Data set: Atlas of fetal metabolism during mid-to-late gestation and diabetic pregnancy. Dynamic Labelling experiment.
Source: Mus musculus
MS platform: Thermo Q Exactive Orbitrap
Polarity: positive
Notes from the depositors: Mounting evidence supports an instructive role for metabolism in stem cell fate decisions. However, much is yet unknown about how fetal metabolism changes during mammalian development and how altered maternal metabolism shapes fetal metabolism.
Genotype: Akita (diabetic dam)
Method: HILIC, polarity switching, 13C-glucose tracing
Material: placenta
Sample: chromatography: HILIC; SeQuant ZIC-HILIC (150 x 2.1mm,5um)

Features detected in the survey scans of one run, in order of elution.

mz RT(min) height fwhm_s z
173.117 5.16 7.0e3 43 -
121.101 5.16 6.7e3 49 -
184.919 5.16 6.6e3 20 -
230.247 5.16 6.2e3 46 -
192.074 5.16 6.0e3 13 -
179.063 5.16 5.9e3 46 -
292.174 5.16 5.6e3 16 -
113.048 5.16 5.3e3 16 -
84.045 5.16 5.2e3 33 -
122.060 5.16 5.2e3 33 -
169.122 5.16 4.9e3 39 -
141.065 5.16 4.8e3 23 -
228.231 5.16 4.6e3 33 -
125.059 5.16 4.3e3 27 -
154.044 5.16 3.9e3 27 -
244.092 5.22 5.6e4 20 1
109.076 5.22 2.8e4 16 -
212.105 5.22 2.7e4 46 -
212.103 5.22 2.2e4 43 -
186.075 5.22 2.2e4 27 -
171.089 5.22 2.1e4 16 -
213.094 5.22 1.9e4 56 -
217.068 5.22 1.8e4 16 -
400.242 5.22 1.5e4 53 1
171.016 5.22 1.5e4 20 -
123.080 5.22 1.0e4 49 -
139.123 5.22 9.4e3 49 -
96.089 5.22 8.4e3 53 -
113.060 5.22 8.1e3 49 -
194.102 5.22 7.9e3 16 -
256.262 5.22 7.7e3 46 -
177.075 5.22 6.4e3 17 -
139.111 5.22 6.4e3 49 -
228.122 5.22 5.9e3 43 -
734.564 5.22 5.5e3 23 -
226.179 5.22 5.0e3 43 -
211.169 5.22 5.0e3 27 -
295.998 5.22 4.6e3 16 -
233.041 5.28 4.7e4 20 1
260.052 5.28 3.4e4 30 -
209.068 5.28 1.7e4 56 -
125.071 5.28 1.7e4 23 -
193.998 5.28 1.3e4 13 -
96.081 5.28 1.3e4 17 -
266.074 5.28 1.3e4 16 -
89.060 5.28 1.0e4 49 -
168.065 5.28 1.0e4 36 -
178.024 5.28 9.4e3 13 -
183.043 5.28 9.3e3 20 -
80.050 5.28 8.6e3 20 -
168.068 5.28 8.1e3 33 -
267.058 5.28 7.9e3 13 -
245.160 5.28 7.5e3 16 -
360.154 5.28 7.4e3 27 -
283.164 5.28 7.1e3 49 -
159.065 5.28 7.1e3 20 -
272.078 5.28 7.0e3 13 -
218.016 5.28 6.9e3 13 -
366.208 5.28 6.9e3 53 -
127.111 5.28 6.0e3 49 -
221.185 5.28 5.0e3 27 -
117.139 5.28 5.0e3 13 -
274.825 5.28 4.6e3 27 -
220.181 5.28 3.4e3 23 -
197.153 5.28 2.8e3 27 -
252.048 5.33 6.4e4 59 1
786.162 5.33 3.5e4 20 1
126.066 5.33 3.2e4 17 -
112.108 5.33 2.6e4 49 -
212.084 5.33 2.6e4 46 -
212.086 5.33 2.0e4 23 -
258.108 5.33 1.7e4 17 -
245.076 5.33 1.5e4 17 -
283.032 5.33 1.4e4 13 -
209.055 5.33 1.3e4 17 -
230.138 5.33 1.1e4 27 -
126.022 5.33 1.1e4 23 -
128.107 5.33 9.7e3 49 -
240.141 5.33 8.8e3 49 -
391.282 5.33 8.3e3 49 -
192.101 5.33 7.9e3 20 -
420.750 5.33 7.7e3 23 -
146.165 5.33 6.3e3 30 -
127.075 5.33 6.0e3 46 -
183.101 5.33 5.2e3 43 -
220.117 5.33 5.0e3 23 -
258.278 5.33 4.8e3 23 -
114.128 5.33 3.8e3 17 -
251.047 5.33 3.7e3 17 -
150.112 5.33 3.6e3 30 -
283.174 5.33 2.9e3 13 -
78.956 5.38 6.3e4 60 -
276.195 5.38 4.6e4 62 -
146.117 5.38 4.5e4 17 -
298.812 5.38 4.1e4 23 -
216.867 5.38 3.4e4 20 -
243.980 5.38 3.0e4 27 -
282.838 5.38 3.0e4 33 -
144.982 5.38 2.9e4 30 -
204.133 5.38 2.8e4 23 -
274.139 5.38 2.7e4 17 -
138.919 5.38 2.3e4 33 -
180.101 5.38 1.9e4 27 -
112.087 5.38 1.8e4 53 -
232.841 5.38 1.5e4 20 -
338.804 5.38 1.5e4 27 -
354.778 5.38 1.4e4 20 -
198.922 5.38 1.4e4 23 -
186.123 5.38 1.3e4 53 -
246.090 5.38 1.3e4 20 -
120.102 5.38 1.2e4 53 -
300.810 5.38 1.1e4 17 -
205.100 5.38 1.1e4 36 -
154.097 5.38 1.0e4 17 -
219.174 5.38 9.1e3 49 -
132.065 5.38 9.1e3 23 -
260.196 5.38 8.7e3 20 -
141.091 5.38 8.2e3 49 -
186.148 5.38 7.7e3 46 -
153.091 5.38 7.4e3 49 -
159.112 5.38 7.4e3 49 -
144.138 5.38 6.6e3 23 -
151.111 5.38 6.6e3 49 -
140.877 5.38 6.2e3 20 -
111.044 5.38 6.0e3 30 -
187.107 5.38 5.6e3 36 -
80.954 5.38 5.4e3 27 -
382.794 5.38 5.1e3 17 -
230.113 5.38 4.4e3 20 -
125.082 5.38 4.2e3 27 -
398.768 5.38 4.1e3 20 -
250.060 5.38 4.1e3 17 -
273.047 5.44 2.0e4 20 -
314.786 5.44 1.8e4 20 -
114.066 5.44 1.1e4 49 -
180.871 5.44 1.0e4 27 -
279.100 5.44 9.5e3 30 -
174.038 5.44 8.3e3 23 -
218.865 5.44 6.7e3 20 -
316.784 5.44 5.1e3 20 -
234.839 5.44 4.8e3 13 -
83.086 5.44 4.4e3 46 -
250.934 5.44 4.3e3 13 -
276.830 5.44 4.2e3 13 -
149.059 5.44 3.6e3 27 -
196.096 5.50 4.4e4 20 -
84.081 5.50 4.3e4 20 -
121.032 5.50 3.8e4 20 -
136.021 5.50 3.1e4 59 -
290.158 5.50 2.1e4 27 -
288.202 5.50 1.2e4 23 -
154.133 5.50 1.1e4 20 -
200.121 5.50 1.1e4 20 -
115.095 5.50 1.0e4 49 -
236.079 5.50 6.7e3 17 -
290.267 5.50 6.1e3 49 -
112.119 5.50 5.2e3 36 -
203.138 5.55 6.1e4 26 -
134.117 5.55 5.2e4 26 -
198.123 5.55 3.7e4 26 -
204.027 5.55 3.2e4 17 -
98.097 5.55 1.5e4 56 -
116.107 5.55 8.5e3 30 -
350.100 5.55 6.2e3 23 -
112.120 5.55 5.1e3 23 -
153.127 5.55 4.3e3 33 -
257.992 5.61 6.3e4 13 -
240.108 5.61 5.6e4 19 -
242.018 5.61 2.6e4 13 -
278.064 5.61 2.4e4 16 -
180.068 5.61 2.0e4 10 -
121.065 5.61 1.9e4 16 -
91.054 5.61 1.7e4 56 -
112.109 5.61 1.7e4 19 -
270.118 5.61 1.0e4 23 -
204.008 5.61 9.8e3 13 -
137.059 5.61 8.3e3 13 -
155.081 5.61 6.9e3 13 -
237.142 5.61 6.8e3 13 -
344.132 5.61 6.0e3 16 -
202.106 5.61 5.4e3 19 -
415.209 5.61 5.2e3 36 -
135.117 5.61 5.1e3 36 -
237.195 5.61 5.1e3 49 -
108.081 5.61 5.0e3 46 -
192.122 5.66 6.9e4 23 -
144.065 5.66 1.9e4 20 -
126.091 5.66 1.7e4 20 -
215.138 5.66 1.6e4 33 -
227.078 5.66 1.4e4 13 -
247.128 5.66 1.2e4 16 -
111.117 5.66 1.1e4 53 -
99.055 5.66 1.1e4 53 -
268.088 5.66 9.8e3 16 -
246.094 5.66 9.1e3 13 -
130.049 5.66 6.6e3 43 -
314.145 5.66 6.2e3 46 -
391.161 5.66 5.5e3 43 -
215.163 5.66 4.4e3 36 -
212.077 5.66 4.0e3 16 -
